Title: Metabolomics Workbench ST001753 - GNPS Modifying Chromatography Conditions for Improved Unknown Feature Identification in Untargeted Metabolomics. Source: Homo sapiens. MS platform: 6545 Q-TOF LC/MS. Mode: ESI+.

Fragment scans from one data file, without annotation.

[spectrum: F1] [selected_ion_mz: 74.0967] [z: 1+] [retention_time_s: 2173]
| m/e | RA |
| ----- | ----- |
| 43.018 | 113 |
| 44.050 | 88 |
| 46.066 | 999 |
| 46.181 | 16 |
| 46.509 | 80 |
| 46.520 | 12 |
| 49.987 | 73 |
| 56.936 | 649 |
| 56.966 | 10 |
| 57.935 | 222 |
| 58.030 | 211 |
| 74.097 | 842 |
$$$$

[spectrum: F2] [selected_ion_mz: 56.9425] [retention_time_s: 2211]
| m/e | RA |
| ----- | ----- |
| 41.038 | 40 |
| 56.942 | 999 |
$$$$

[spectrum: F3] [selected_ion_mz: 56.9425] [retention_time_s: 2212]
| m/e | RA |
| ----- | ----- |
| 41.014 | 28 |
| 41.027 | 26 |
| 41.038 | 27 |
| 42.035 | 25 |
| 56.942 | 999 |
$$$$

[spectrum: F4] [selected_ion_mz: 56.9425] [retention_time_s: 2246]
| m/e | RA |
| ----- | ----- |
| 42.035 | 102 |
| 56.943 | 999 |
$$$$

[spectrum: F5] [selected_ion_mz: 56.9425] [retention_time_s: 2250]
| m/e | RA |
| ----- | ----- |
| 42.035 | 46 |
| 56.943 | 999 |
$$$$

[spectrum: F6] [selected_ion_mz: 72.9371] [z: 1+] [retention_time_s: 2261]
| m/e | RA |
| ----- | ----- |
| 42.035 | 45 |
| 43.055 | 49 |
| 44.049 | 89 |
| 45.015 | 16 |
| 53.039 | 21 |
| 55.054 | 24 |
| 55.934 | 890 |
| 56.049 | 63 |
| 56.351 | 11 |
| 57.057 | 132 |
| 58.042 | 12 |
| 58.066 | 12 |
| 72.937 | 999 |
$$$$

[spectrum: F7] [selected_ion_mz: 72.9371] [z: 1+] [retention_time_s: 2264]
| m/e | RA |
| ----- | ----- |
| 42.035 | 58 |
| 43.019 | 84 |
| 44.050 | 127 |
| 44.993 | 21 |
| 53.040 | 18 |
| 55.055 | 43 |
| 55.935 | 753 |
| 56.050 | 33 |
| 57.057 | 63 |
| 70.064 | 17 |
| 72.937 | 999 |
$$$$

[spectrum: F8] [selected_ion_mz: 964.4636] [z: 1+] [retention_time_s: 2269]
| m/e | RA |
| ----- | ----- |
| 86.097 | 24 |
| 242.146 | 11 |
| 259.091 | 16 |
| 277.115 | 10 |
| 294.143 | 15 |
| 407.229 | 19 |
| 536.269 | 15 |
| 540.222 | 20 |
| 558.235 | 37 |
| 643.331 | 11 |
| 665.312 | 14 |
| 671.321 | 122 |
| 672.324 | 21 |
| 799.381 | 169 |
| 800.381 | 24 |
| 946.447 | 11 |
| 947.438 | 16 |
| 964.460 | 999 |
$$$$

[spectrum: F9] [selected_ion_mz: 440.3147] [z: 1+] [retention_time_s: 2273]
| m/e | RA |
| ----- | ----- |
| 41.040 | 8 |
| 85.028 | 26 |
| 126.102 | 9 |
| 137.092 | 9 |
| 151.034 | 8 |
| 185.096 | 9 |
| 196.027 | 11 |
| 199.166 | 14 |
| 295.148 | 11 |
| 353.187 | 7 |
| 355.934 | 13 |
| 360.272 | 109 |
| 361.271 | 9 |
| 380.705 | 16 |
| 422.114 | 11 |
| 425.259 | 10 |
| 425.293 | 19 |
| 440.314 | 999 |
$$$$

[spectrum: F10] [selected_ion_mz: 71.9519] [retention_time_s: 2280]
| m/e | RA |
| ----- | ----- |
| 42.034 | 280 |
| 43.819 | 30 |
| 44.050 | 634 |
| 55.055 | 368 |
| 55.935 | 310 |
| 55.958 | 39 |
| 56.050 | 125 |
| 57.058 | 503 |
| 71.952 | 999 |
$$$$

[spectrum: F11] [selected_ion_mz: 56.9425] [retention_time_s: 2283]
| m/e | RA |
| ----- | ----- |
| 41.039 | 85 |
| 42.035 | 71 |
| 56.943 | 999 |
$$$$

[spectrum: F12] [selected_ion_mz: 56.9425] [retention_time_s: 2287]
| m/e | RA |
| ----- | ----- |
| 55.935 | 999 |
| 56.050 | 79 |
| 56.943 | 313 |
| 56.965 | 191 |
| 57.046 | 17 |
$$$$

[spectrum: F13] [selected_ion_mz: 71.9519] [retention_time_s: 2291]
| m/e | RA |
| ----- | ----- |
| 42.034 | 107 |
| 42.372 | 21 |
| 44.013 | 74 |
| 44.050 | 999 |
| 44.200 | 11 |
| 44.276 | 20 |
| 53.038 | 90 |
| 53.939 | 38 |
| 54.033 | 20 |
| 55.055 | 362 |
| 55.934 | 185 |
| 55.958 | 60 |
| 56.050 | 181 |
| 56.410 | 19 |
| 57.058 | 929 |
| 57.088 | 36 |
| 57.785 | 18 |
| 71.952 | 785 |
$$$$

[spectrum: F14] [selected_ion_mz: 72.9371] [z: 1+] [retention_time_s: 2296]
| m/e | RA |
| ----- | ----- |
| 42.035 | 51 |
| 44.013 | 8 |
| 44.050 | 124 |
| 44.993 | 33 |
| 55.054 | 37 |
| 55.935 | 545 |
| 56.049 | 40 |
| 57.058 | 26 |
| 58.066 | 9 |
| 72.937 | 999 |
$$$$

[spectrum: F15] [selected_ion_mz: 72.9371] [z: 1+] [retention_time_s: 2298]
| m/e | RA |
| ----- | ----- |
| 42.034 | 31 |
| 43.017 | 17 |
| 43.037 | 28 |
| 44.050 | 110 |
| 44.997 | 43 |
| 53.038 | 14 |
| 54.041 | 18 |
| 55.055 | 45 |
| 55.935 | 927 |
| 57.058 | 32 |
| 58.063 | 26 |
| 72.937 | 999 |
$$$$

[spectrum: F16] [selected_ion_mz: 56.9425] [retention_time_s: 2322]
| m/e | RA |
| ----- | ----- |
| 41.039 | 81 |
| 56.942 | 999 |
$$$$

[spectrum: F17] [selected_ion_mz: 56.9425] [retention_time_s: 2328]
| m/e | RA |
| ----- | ----- |
| 55.935 | 999 |
| 56.015 | 9 |
| 56.050 | 264 |
| 56.943 | 296 |
| 56.965 | 193 |
| 57.052 | 18 |
$$$$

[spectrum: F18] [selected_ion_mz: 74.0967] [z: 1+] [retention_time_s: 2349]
| m/e | RA |
| ----- | ----- |
| 41.027 | 101 |
| 41.038 | 236 |
| 44.049 | 609 |
| 44.075 | 10 |
| 46.066 | 999 |
| 46.091 | 37 |
| 55.934 | 118 |
| 56.936 | 619 |
| 57.954 | 98 |
| 58.029 | 193 |
| 74.096 | 170 |
$$$$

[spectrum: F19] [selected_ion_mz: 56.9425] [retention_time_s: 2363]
| m/e | RA |
| ----- | ----- |
| 41.040 | 106 |
| 42.010 | 92 |
| 42.033 | 101 |
| 56.942 | 999 |
$$$$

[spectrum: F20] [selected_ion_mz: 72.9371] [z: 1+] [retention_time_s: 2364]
| m/e | RA |
| ----- | ----- |
| 42.034 | 39 |
| 43.026 | 15 |
| 44.050 | 59 |
| 44.992 | 9 |
| 45.034 | 25 |
| 46.066 | 36 |
| 55.054 | 25 |
| 55.898 | 23 |
| 55.935 | 857 |
| 57.057 | 121 |
| 69.938 | 9 |
| 72.938 | 999 |
$$$$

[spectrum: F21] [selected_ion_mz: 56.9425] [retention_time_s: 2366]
| m/e | RA |
| ----- | ----- |
| 41.025 | 53 |
| 41.038 | 118 |
| 42.035 | 84 |
| 56.942 | 999 |
$$$$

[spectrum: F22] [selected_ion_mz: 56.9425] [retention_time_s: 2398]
| m/e | RA |
| ----- | ----- |
| 41.039 | 64 |
| 42.036 | 36 |
| 56.943 | 999 |
$$$$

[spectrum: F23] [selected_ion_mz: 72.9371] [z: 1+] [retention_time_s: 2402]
| m/e | RA |
| ----- | ----- |
| 41.039 | 40 |
| 42.033 | 11 |
| 44.049 | 21 |
| 44.993 | 121 |
| 50.148 | 14 |
| 53.108 | 20 |
| 55.054 | 28 |
| 55.935 | 999 |
| 56.050 | 36 |
| 56.192 | 11 |
| 56.965 | 40 |
| 57.058 | 65 |
| 72.937 | 991 |
$$$$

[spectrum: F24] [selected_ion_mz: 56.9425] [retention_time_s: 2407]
| m/e | RA |
| ----- | ----- |
| 41.040 | 34 |
| 56.942 | 999 |
$$$$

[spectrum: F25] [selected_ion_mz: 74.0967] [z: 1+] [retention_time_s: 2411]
| m/e | RA |
| ----- | ----- |
| 42.033 | 15 |
| 43.019 | 13 |
| 44.022 | 129 |
| 44.051 | 528 |
| 44.080 | 14 |
| 44.443 | 54 |
| 46.066 | 999 |
| 46.104 | 13 |
| 55.936 | 82 |
| 56.935 | 226 |
| 74.094 | 73 |
$$$$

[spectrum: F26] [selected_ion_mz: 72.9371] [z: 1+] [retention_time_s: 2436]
| m/e | RA |
| ----- | ----- |
| 42.035 | 66 |
| 43.018 | 21 |
| 44.050 | 41 |
| 44.997 | 20 |
| 55.055 | 11 |
| 55.935 | 870 |
| 56.049 | 11 |
| 56.059 | 9 |
| 57.058 | 157 |
| 58.056 | 18 |
| 72.937 | 999 |
$$$$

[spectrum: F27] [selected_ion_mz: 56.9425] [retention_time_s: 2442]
| m/e | RA |
| ----- | ----- |
| 55.935 | 999 |
| 56.050 | 243 |
| 56.943 | 241 |
| 56.965 | 143 |
| 57.054 | 11 |
$$$$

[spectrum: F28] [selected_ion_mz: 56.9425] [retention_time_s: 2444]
| m/e | RA |
| ----- | ----- |
| 41.038 | 32 |
| 42.034 | 76 |
| 56.943 | 999 |
$$$$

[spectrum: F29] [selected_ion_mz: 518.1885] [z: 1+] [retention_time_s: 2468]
| m/e | RA |
| ----- | ----- |
| 116.071 | 22 |
| 323.095 | 26 |
| 324.106 | 999 |
| 325.112 | 106 |
| 518.188 | 145 |
$$$$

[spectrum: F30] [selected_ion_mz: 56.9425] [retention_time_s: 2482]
| m/e | RA |
| ----- | ----- |
| 41.038 | 22 |
| 42.033 | 77 |
| 56.942 | 999 |
$$$$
